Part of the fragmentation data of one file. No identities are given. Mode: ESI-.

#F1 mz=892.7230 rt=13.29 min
mz = [96.9698, 160.8306, 464.7856, 482.8036, 526.7503, 544.7538, 562.7697, 580.7798, 598.7853, 618.2281];
y = [40, 28, 44, 28, 38, 58, 35, 53, 100, 28];

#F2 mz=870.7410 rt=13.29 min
mz = [85.0950, 96.9694, 176.9361, 194.9476, 318.8751, 442.8069, 460.8141, 478.8301, 576.8061, 828.9239];
y = [35, 55, 42, 64, 36, 65, 100, 73, 70, 35];

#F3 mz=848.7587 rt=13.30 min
mz = [96.9697, 123.9569, 167.1037, 194.9464, 245.1817, 286.2146, 438.8348, 456.8480, 508.1886, 836.8614];
y = [38, 16, 16, 70, 16, 18, 21, 100, 21, 21];

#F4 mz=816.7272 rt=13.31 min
mz = [78.9586, 96.9694, 181.1890, 347.3709, 380.9753, 475.6599, 502.4277, 551.0129, 578.0016, 607.4824];
y = [72, 100, 58, 63, 64, 63, 78, 60, 62, 68];

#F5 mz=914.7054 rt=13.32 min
mz = [96.9699, 149.1178, 566.7405, 584.7514, 602.7546, 628.2548, 822.1713];
y = [78, 41, 100, 64, 62, 65, 56];

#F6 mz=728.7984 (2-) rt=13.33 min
mz = [100.9139, 176.9359, 194.9462, 298.7651, 305.7285, 318.8776, 336.8884, 434.8615, 576.8082, 672.6614];
y = [10, 13, 21, 11, 10, 48, 100, 40, 22, 11];

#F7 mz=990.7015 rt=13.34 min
mz = [96.9695, 116.0263, 349.6736, 408.1708, 544.7542, 580.7742, 598.7890];
y = [26, 23, 23, 29, 44, 37, 100];

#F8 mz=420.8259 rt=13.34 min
mz = [80.9649, 92.0059, 120.9911, 203.2177, 251.9558, 271.1125, 293.2354, 315.0256];
y = [100, 17, 16, 17, 23, 17, 18, 23];

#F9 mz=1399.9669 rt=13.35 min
mz = [152.9961, 253.2171, 255.2344, 279.2331, 281.2495, 535.1405, 611.2114, 727.9635, 1048.8301, 1399.9520];
y = [42, 100, 39, 33, 90, 26, 22, 22, 22, 98];

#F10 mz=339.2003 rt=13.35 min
mz = [54.0703, 78.9583, 221.9798, 230.9732, 302.8695, 339.2000];
y = [2, 2, 2, 2, 3, 100];

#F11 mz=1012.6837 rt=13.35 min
mz = [96.9693, 165.8932, 310.1873, 546.9273, 841.7269, 904.3960];
y = [92, 77, 96, 96, 100, 100];

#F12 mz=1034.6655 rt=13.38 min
mz = [78.9586, 182.1469, 340.8753, 412.6608, 558.9017, 921.0562];
y = [83, 86, 99, 93, 97, 100];

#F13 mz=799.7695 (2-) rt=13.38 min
mz = [124.1291, 171.7449, 176.9361, 194.9464, 216.9304, 224.6228, 257.1937, 663.2105, 718.7539, 816.7253];
y = [15, 14, 33, 81, 19, 16, 16, 23, 74, 100];

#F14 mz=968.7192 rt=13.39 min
mz = [96.9696, 176.9357, 194.9469, 216.9303, 460.5616, 460.8195, 478.8260, 576.8054, 627.6420, 859.5952];
y = [92, 29, 47, 31, 29, 100, 34, 51, 29, 30];

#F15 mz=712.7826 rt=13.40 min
mz = [78.9585, 96.9697, 176.9363, 194.9466, 206.8717, 255.7402, 331.6862, 459.3016];
y = [12, 100, 72, 61, 12, 12, 13, 14];

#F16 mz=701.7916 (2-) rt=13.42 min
mz = [96.9697, 176.9361, 194.9474, 566.7344, 602.7557, 620.7692, 664.7178, 682.7375, 718.7477, 816.7269];
y = [97, 54, 100, 14, 18, 16, 14, 12, 56, 14];

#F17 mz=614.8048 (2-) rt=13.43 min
mz = [91.3244, 96.9696, 176.9362, 194.9465, 203.0566, 217.2082, 668.6931, 686.6989, 722.7177, 740.7332];
y = [31, 100, 46, 61, 10, 10, 13, 16, 15, 10];

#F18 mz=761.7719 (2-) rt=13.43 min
mz = [176.9360, 194.9474, 219.9350, 316.3986, 686.7008, 704.7110, 722.7171, 740.7330, 838.7073, 874.3336];
y = [75, 100, 17, 16, 19, 23, 22, 25, 73, 17];

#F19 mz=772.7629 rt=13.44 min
mz = [96.9695, 176.9362, 194.9471, 424.7984, 442.8073, 460.8176, 478.8278, 522.7766, 558.7989, 576.8042];
y = [47, 14, 35, 32, 100, 60, 73, 15, 13, 12];

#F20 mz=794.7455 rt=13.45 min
mz = [96.9695, 176.9363, 198.9179, 216.9283, 464.7902, 526.7432, 544.7542, 562.7658, 580.7753, 598.7913];
y = [86, 32, 25, 22, 23, 100, 82, 29, 37, 25];

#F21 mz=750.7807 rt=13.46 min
mz = [96.9696, 176.9366, 194.9469, 216.9288, 318.8775, 336.8872, 402.8136, 420.8275, 438.8356, 456.8477];
y = [45, 22, 47, 13, 13, 10, 26, 64, 49, 100];

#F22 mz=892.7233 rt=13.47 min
mz = [96.9698, 176.9358, 194.9469, 198.9176, 464.7963, 526.7429, 544.7579, 562.7649, 580.7806, 598.7873];
y = [23, 28, 19, 21, 18, 62, 100, 24, 22, 81];

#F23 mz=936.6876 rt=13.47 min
mz = [90.8488, 96.9696, 109.1539, 145.0588, 181.4950, 194.9474];
y = [81, 99, 85, 87, 88, 100];

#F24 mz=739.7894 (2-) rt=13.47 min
mz = [176.9365, 194.9471, 405.7294, 580.7719, 591.5179, 598.7894, 613.5045, 656.0316, 696.7653, 757.0644];
y = [17, 100, 15, 22, 15, 31, 15, 14, 71, 15];

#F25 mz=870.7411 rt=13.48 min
mz = [96.9695, 176.9368, 194.9470, 323.6549, 375.2486, 442.8072, 460.8158, 478.8274, 576.8039, 693.4742];
y = [45, 28, 44, 26, 25, 92, 94, 100, 49, 29];

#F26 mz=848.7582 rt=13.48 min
mz = [96.9697, 168.8574, 176.9358, 194.9463, 289.6850, 294.7706, 420.8247, 438.8358, 456.8471, 511.1120];
y = [25, 14, 36, 64, 19, 14, 25, 33, 100, 15];

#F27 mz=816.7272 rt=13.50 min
mz = [61.8865, 66.9984, 79.9428, 154.9862, 285.0276, 354.2808, 509.8316, 566.7419, 732.3842, 769.5323];
y = [37, 40, 40, 46, 47, 60, 55, 100, 53, 66];

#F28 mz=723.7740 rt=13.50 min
mz = [59.0145, 78.9588, 96.9698, 96.9752, 176.9362, 194.9459, 361.9777, 694.4276];
y = [10, 19, 100, 13, 32, 50, 17, 15];

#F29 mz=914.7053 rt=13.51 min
mz = [96.9696, 139.0771, 167.8518, 194.9467, 566.7349, 584.7506, 602.7576, 620.7704, 850.1813];
y = [100, 41, 46, 44, 96, 61, 67, 83, 61];

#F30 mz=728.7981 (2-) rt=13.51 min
mz = [160.3770, 176.9356, 194.9462, 318.8759, 336.8878, 434.8650, 463.2819, 576.8060, 674.7776, 1056.6959];
y = [11, 20, 40, 16, 100, 62, 11, 38, 14, 13];

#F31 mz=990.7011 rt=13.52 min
mz = [96.9701, 132.0647, 256.9650, 392.4811, 544.7567, 598.7886, 617.8019];
y = [24, 20, 25, 23, 35, 100, 26];

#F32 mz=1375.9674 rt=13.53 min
mz = [152.9957, 227.2024, 255.2330, 281.2493, 363.1969, 381.2035, 645.4496, 673.4802, 1062.5359, 1375.9520];
y = [78, 99, 93, 100, 18, 15, 60, 25, 14, 77];

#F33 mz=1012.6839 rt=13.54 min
mz = [196.0198, 392.9863, 469.3773, 481.5876, 547.9244, 718.7545];
y = [84, 98, 100, 82, 92, 99];

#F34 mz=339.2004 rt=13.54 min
mz = [51.9376, 59.0898, 90.0485, 96.9692, 177.0423, 198.9168, 243.7881, 302.8703, 339.2003];
y = [1, 2, 2, 3, 3, 2, 2, 3, 100];

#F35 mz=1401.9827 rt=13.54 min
mz = [152.9959, 227.2019, 253.2176, 255.2331, 281.2489, 389.2094, 417.2419, 671.4667, 673.4827, 1401.9836];
y = [55, 21, 45, 56, 100, 13, 22, 25, 23, 66];

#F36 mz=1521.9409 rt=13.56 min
mz = [152.9949, 253.2161, 255.2327, 281.2494, 417.2424, 726.0341, 803.4294, 829.4512, 831.4513, 1423.9652];
y = [7, 16, 15, 38, 5, 4, 5, 7, 11, 100];

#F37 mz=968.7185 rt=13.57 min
mz = [112.0046, 318.9328, 449.8475, 576.8054, 599.9753, 638.1786, 772.9355, 792.0982];
y = [48, 62, 51, 100, 56, 55, 55, 52];

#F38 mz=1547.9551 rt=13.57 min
mz = [253.2183, 281.2482, 389.2099, 417.2391, 829.4405, 841.8641, 857.4702, 1449.9700];
y = [16, 42, 6, 6, 18, 5, 24, 100];

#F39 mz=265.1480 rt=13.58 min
mz = [96.9601, 265.1482];
y = [26, 100];

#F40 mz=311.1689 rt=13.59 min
mz = [183.0116, 311.1692];
y = [4, 100];

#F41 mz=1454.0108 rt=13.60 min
mz = [152.9960, 279.2334, 281.2490, 415.2247, 417.2414, 435.2499, 697.4830, 699.4995, 1454.0134];
y = [43, 41, 100, 12, 24, 9, 20, 20, 41];

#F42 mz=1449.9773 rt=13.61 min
mz = [253.2188, 281.2494, 415.9502, 652.1548, 829.4401, 960.9843, 964.7345, 1055.7404, 1193.7527, 1449.9794];
y = [13, 62, 8, 9, 11, 10, 10, 10, 10, 100];

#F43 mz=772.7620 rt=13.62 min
mz = [96.9697, 202.8782, 301.6923, 321.7975, 325.1935, 424.7976, 442.8059, 460.8214, 478.8293, 576.8008];
y = [21, 13, 14, 13, 14, 20, 100, 46, 48, 16];

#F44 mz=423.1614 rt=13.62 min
mz = [182.1373, 325.1847, 325.9642, 326.1911];
y = [4, 100, 26, 5];

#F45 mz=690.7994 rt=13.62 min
mz = [415.8832, 432.8317, 458.7820, 476.7902, 494.7996, 567.6919, 592.7827, 598.7863];
y = [25, 26, 25, 100, 48, 27, 38, 52];

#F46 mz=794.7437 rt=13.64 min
mz = [59.8818, 63.1591, 63.7104, 92.9108, 135.5842, 145.3792, 526.7471, 544.7579];
y = [39, 40, 36, 43, 41, 46, 94, 100];

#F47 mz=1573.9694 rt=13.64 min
mz = [152.9951, 279.2339, 281.2496, 417.2439, 855.4575, 857.4787, 1475.9963];
y = [5, 11, 28, 6, 11, 16, 100];

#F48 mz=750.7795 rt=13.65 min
mz = [96.9697, 194.9465, 216.9285, 318.8768, 420.8253, 438.8355, 448.7431, 456.8460, 477.3797, 575.9476];
y = [16, 42, 18, 13, 56, 48, 12, 100, 12, 12];

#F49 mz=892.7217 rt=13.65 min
mz = [507.2369, 526.7444, 544.7505, 562.7725, 580.7785, 598.7909, 784.1821];
y = [68, 84, 74, 66, 72, 100, 70];

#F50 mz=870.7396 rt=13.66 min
mz = [192.9178, 194.9473, 442.8045, 460.8193, 576.8033, 625.3164];
y = [20, 34, 26, 100, 50, 24];

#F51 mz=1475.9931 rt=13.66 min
mz = [279.2321, 281.2496, 543.0284, 850.0139, 934.6497, 975.3179, 1002.5734, 1205.1018, 1476.0050];
y = [16, 56, 10, 15, 11, 12, 13, 15, 100];

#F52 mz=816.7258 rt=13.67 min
mz = [96.9700, 104.9509, 178.9337, 224.2660, 486.7467, 553.9197];
y = [87, 69, 79, 97, 99, 100];

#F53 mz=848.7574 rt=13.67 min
mz = [96.9694, 194.9471, 338.8433, 456.8474];
y = [49, 33, 29, 100];

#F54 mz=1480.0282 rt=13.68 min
mz = [152.9958, 279.2343, 281.2499, 305.2480, 417.2412, 699.5023, 727.9961, 759.9658, 1154.6281, 1480.0308];
y = [54, 14, 100, 32, 14, 15, 12, 11, 11, 65];

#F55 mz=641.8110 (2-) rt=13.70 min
mz = [96.9696, 176.9364, 194.9459, 216.9290, 227.2094, 544.7507, 562.7687, 580.7734, 598.7877, 696.7645];
y = [70, 57, 100, 24, 12, 53, 45, 28, 61, 54];

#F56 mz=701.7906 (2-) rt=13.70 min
mz = [96.9697, 176.9362, 194.9473, 205.2091, 216.9287, 602.7615, 620.7710, 718.7503, 728.7664, 816.7170];
y = [76, 64, 100, 13, 21, 19, 18, 66, 13, 14];

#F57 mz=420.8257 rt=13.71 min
mz = [52.9815, 78.7244, 80.9650, 91.8265, 239.1830];
y = [17, 23, 100, 19, 20];

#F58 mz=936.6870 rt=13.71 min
mz = [80.4173, 106.5966, 153.2757, 169.6188, 227.3846, 233.1348, 678.8716];
y = [63, 69, 100, 69, 69, 70, 98];

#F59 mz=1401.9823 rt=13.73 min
mz = [96.9695, 152.9961, 253.2166, 255.2332, 281.2479, 391.2272, 409.2371, 671.4717, 673.4818, 1401.9762];
y = [13, 61, 21, 73, 94, 16, 14, 16, 23, 100];

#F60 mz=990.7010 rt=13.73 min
mz = [78.9586, 96.9696, 250.1731, 531.0693, 535.7426, 544.6600, 562.7656, 587.3302, 598.7920, 659.8401];
y = [52, 68, 47, 59, 64, 57, 98, 51, 100, 50];

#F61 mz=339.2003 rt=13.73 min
mz = [78.9026, 78.9585, 95.9114, 96.9693, 198.0933, 302.8704, 339.1999];
y = [2, 2, 2, 4, 2, 4, 100];

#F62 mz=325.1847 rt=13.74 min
mz = [91.3169, 183.0126, 226.1894, 325.1846];
y = [3, 2, 1, 100];

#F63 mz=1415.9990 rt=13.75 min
mz = [152.9960, 255.2334, 267.2332, 281.2489, 417.2430, 673.4799, 685.4810, 1107.5129, 1296.3989, 1416.0022];
y = [70, 68, 49, 100, 12, 12, 16, 10, 11, 94];

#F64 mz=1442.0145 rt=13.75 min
mz = [152.9963, 267.2329, 281.2490, 417.2443, 685.4835, 699.5044, 715.8470, 1207.8292, 1425.2135, 1442.0009];
y = [59, 26, 100, 11, 14, 13, 8, 7, 8, 42];

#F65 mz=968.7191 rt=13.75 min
mz = [86.9463, 96.9696, 194.9464, 478.8316, 490.9293, 576.8049, 600.1907];
y = [23, 40, 44, 29, 26, 100, 27];

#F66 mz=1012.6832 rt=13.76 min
mz = [96.9698, 101.0871, 537.3013, 584.7484, 979.0253];
y = [57, 61, 67, 100, 69];

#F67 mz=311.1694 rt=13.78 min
mz = [71.0461, 183.0121, 311.1692];
y = [1, 3, 100];

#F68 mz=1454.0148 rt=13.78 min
mz = [152.9963, 279.2330, 281.2490, 353.7337, 417.2414, 545.2099, 699.4950, 1066.8942, 1286.4368, 1454.0128];
y = [29, 18, 100, 9, 29, 8, 13, 10, 12, 42];

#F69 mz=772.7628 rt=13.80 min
mz = [96.9698, 176.9361, 194.9459, 216.9285, 424.7961, 442.8080, 460.8171, 478.8286, 522.7737, 558.7975];
y = [41, 42, 37, 11, 56, 100, 77, 48, 35, 15];

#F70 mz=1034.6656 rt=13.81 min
mz = [142.1647, 343.9147, 677.0305, 736.0815, 1025.8865];
y = [60, 72, 85, 77, 100];

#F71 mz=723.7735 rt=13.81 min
mz = [69.9174, 78.9586, 96.9696, 109.9829, 122.8540, 176.9363, 186.2220, 194.9462, 338.2165, 680.7604];
y = [14, 16, 100, 14, 14, 68, 14, 72, 16, 16];

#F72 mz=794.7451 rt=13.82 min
mz = [96.9695, 419.1798, 464.7928, 482.8031, 526.7484, 544.7552, 562.7667, 580.7816, 598.7879, 674.3826];
y = [100, 23, 38, 30, 92, 97, 44, 72, 44, 21];

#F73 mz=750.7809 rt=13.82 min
mz = [96.9696, 176.9366, 194.9460, 216.9284, 318.8742, 336.8870, 402.8125, 420.8257, 438.8318, 456.8461];
y = [55, 28, 50, 30, 11, 13, 13, 44, 49, 100];

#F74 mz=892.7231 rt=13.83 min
mz = [96.9696, 176.9366, 283.3167, 378.7836, 526.7433, 544.7559, 580.7800, 598.7906];
y = [67, 18, 19, 16, 18, 87, 37, 100];

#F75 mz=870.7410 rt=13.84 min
mz = [96.9696, 176.9357, 194.9461, 369.3940, 442.8043, 451.7799, 460.8177, 478.8255, 540.1143, 576.8119];
y = [52, 31, 36, 29, 50, 26, 53, 100, 26, 51];

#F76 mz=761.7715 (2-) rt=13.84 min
mz = [176.9365, 194.9462, 271.5774, 704.7056, 722.7111, 740.7271, 820.7186, 838.7087, 839.8849, 1235.4806];
y = [83, 100, 18, 20, 20, 31, 21, 79, 18, 17];

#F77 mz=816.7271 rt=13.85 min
mz = [78.9588, 96.9697, 99.9211, 176.9365, 215.9615, 216.9283, 329.8543, 339.7369, 443.6745, 566.7354];
y = [51, 100, 49, 54, 46, 50, 47, 46, 45, 66];

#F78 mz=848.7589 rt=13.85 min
mz = [96.9697, 120.1549, 194.9466, 216.9288, 302.2744, 420.8263, 438.8373, 456.0061, 456.8451, 745.1042];
y = [53, 13, 78, 18, 14, 16, 55, 15, 100, 15];

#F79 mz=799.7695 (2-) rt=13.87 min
mz = [176.9362, 194.9466, 210.0814, 252.6409, 494.1525, 687.3430, 718.7427, 803.3110, 808.1448, 816.7222];
y = [35, 100, 14, 14, 16, 18, 29, 20, 21, 33];

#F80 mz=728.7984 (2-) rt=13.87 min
mz = [112.5224, 176.9367, 194.9470, 282.2497, 318.8792, 336.8871, 376.0848, 434.8643, 576.8030, 735.2860];
y = [11, 11, 50, 11, 16, 100, 11, 50, 24, 11];

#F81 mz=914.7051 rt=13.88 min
mz = [96.9699, 116.9790, 263.7285, 408.8451, 497.3559, 566.7408, 584.7494, 602.7571, 620.7738, 866.3199];
y = [47, 42, 41, 45, 43, 75, 58, 100, 48, 54];

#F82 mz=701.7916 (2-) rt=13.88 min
mz = [96.9697, 176.9362, 194.9468, 255.2338, 281.2485, 584.7546, 602.7592, 664.7090, 718.7474, 816.7252];
y = [57, 56, 83, 84, 100, 15, 15, 14, 42, 22];

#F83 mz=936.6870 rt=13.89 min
mz = [72.9296, 88.0362, 364.6799, 676.8328, 809.8355];
y = [77, 92, 86, 100, 99];

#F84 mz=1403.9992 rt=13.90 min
mz = [152.9959, 255.2333, 281.2489, 391.2261, 409.2362, 417.2420, 673.4835, 729.5107, 809.4755, 1403.9974];
y = [39, 100, 50, 32, 13, 8, 49, 5, 6, 55];

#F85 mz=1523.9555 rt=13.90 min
mz = [152.9957, 255.2332, 281.2491, 391.2266, 831.4567, 1425.9794];
y = [7, 40, 25, 14, 29, 100];

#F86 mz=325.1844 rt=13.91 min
mz = [118.0280, 183.0129, 292.0852, 325.1847];
y = [1, 3, 1, 100];

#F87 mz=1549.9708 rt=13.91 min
mz = [152.9958, 255.2325, 281.2488, 391.2263, 417.2421, 831.4590, 857.4744, 1451.9965];
y = [5, 15, 42, 4, 10, 16, 12, 100];

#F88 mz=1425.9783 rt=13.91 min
mz = [152.9958, 255.2337, 262.9050, 281.2476, 391.2253, 733.1733, 811.3631, 831.4526, 969.1641, 1425.9832];
y = [7, 43, 4, 24, 7, 4, 4, 27, 3, 100];

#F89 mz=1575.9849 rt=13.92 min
mz = [152.9957, 281.2485, 417.2424, 857.4766, 1478.0079, 1479.0043];
y = [5, 46, 10, 22, 100, 5];

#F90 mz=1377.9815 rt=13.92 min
mz = [152.9962, 255.2338, 281.2485, 391.2258, 433.1056, 630.3606, 647.4654, 673.4849, 694.8372, 1377.9866];
y = [28, 100, 16, 46, 7, 8, 15, 16, 8, 45];

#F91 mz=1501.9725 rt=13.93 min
mz = [152.9960, 183.1053, 192.6059, 196.4123, 255.2330, 281.2477, 673.4863, 918.2482, 929.6028, 1403.9866];
y = [27, 16, 15, 15, 100, 57, 54, 17, 15, 85];

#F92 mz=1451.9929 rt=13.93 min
mz = [152.9962, 255.2332, 281.2507, 381.1129, 391.2247, 543.7832, 857.4652, 866.1088, 882.1092, 1451.9960];
y = [6, 22, 47, 5, 7, 5, 7, 5, 6, 100];

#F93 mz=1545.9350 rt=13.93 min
mz = [152.9955, 255.2328, 281.2488, 343.4195, 391.2247, 831.4547, 970.7327, 1142.5675, 1354.9078, 1425.9878];
y = [11, 33, 16, 9, 12, 43, 10, 12, 12, 100];

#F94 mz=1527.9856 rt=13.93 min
mz = [152.9960, 255.2316, 281.2494, 283.2124, 379.5875, 404.7707, 521.9719, 1047.4817, 1221.7726, 1429.9985];
y = [25, 18, 100, 14, 15, 15, 14, 16, 16, 76];

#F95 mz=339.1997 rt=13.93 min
mz = [53.9229, 66.9890, 96.9700, 147.8430, 155.9884, 339.1998];
y = [2, 2, 2, 2, 2, 100];

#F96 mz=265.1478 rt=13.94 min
mz = [96.9602, 265.1483];
y = [28, 100];

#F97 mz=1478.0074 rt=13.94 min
mz = [281.2484, 284.9388, 417.2429, 476.5565, 545.3693, 657.9098, 857.4779, 1381.2485, 1462.8817, 1478.0139];
y = [100, 12, 20, 10, 10, 11, 33, 11, 10, 87];

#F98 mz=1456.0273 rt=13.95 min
mz = [152.9960, 281.2489, 417.2416, 435.2525, 699.4990, 1456.0282];
y = [27, 100, 24, 9, 31, 33];

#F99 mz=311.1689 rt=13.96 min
mz = [52.9667, 133.8493, 149.0970, 183.0128, 311.1692];
y = [1, 1, 1, 3, 100];

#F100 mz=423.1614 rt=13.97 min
mz = [265.2970, 325.1480, 325.1847, 325.9659];
y = [4, 7, 100, 19];

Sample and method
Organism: Homo sapiens
Instrument: Thermo Q Exactive Orbitrap
Study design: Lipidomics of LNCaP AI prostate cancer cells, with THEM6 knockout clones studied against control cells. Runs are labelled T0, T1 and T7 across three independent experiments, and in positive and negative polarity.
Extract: butanol-methanol (1:1)
Method: negative polarity, reversed-phase C18
Strain: LNCaP AI
Material: LNCaP AI cells
Sample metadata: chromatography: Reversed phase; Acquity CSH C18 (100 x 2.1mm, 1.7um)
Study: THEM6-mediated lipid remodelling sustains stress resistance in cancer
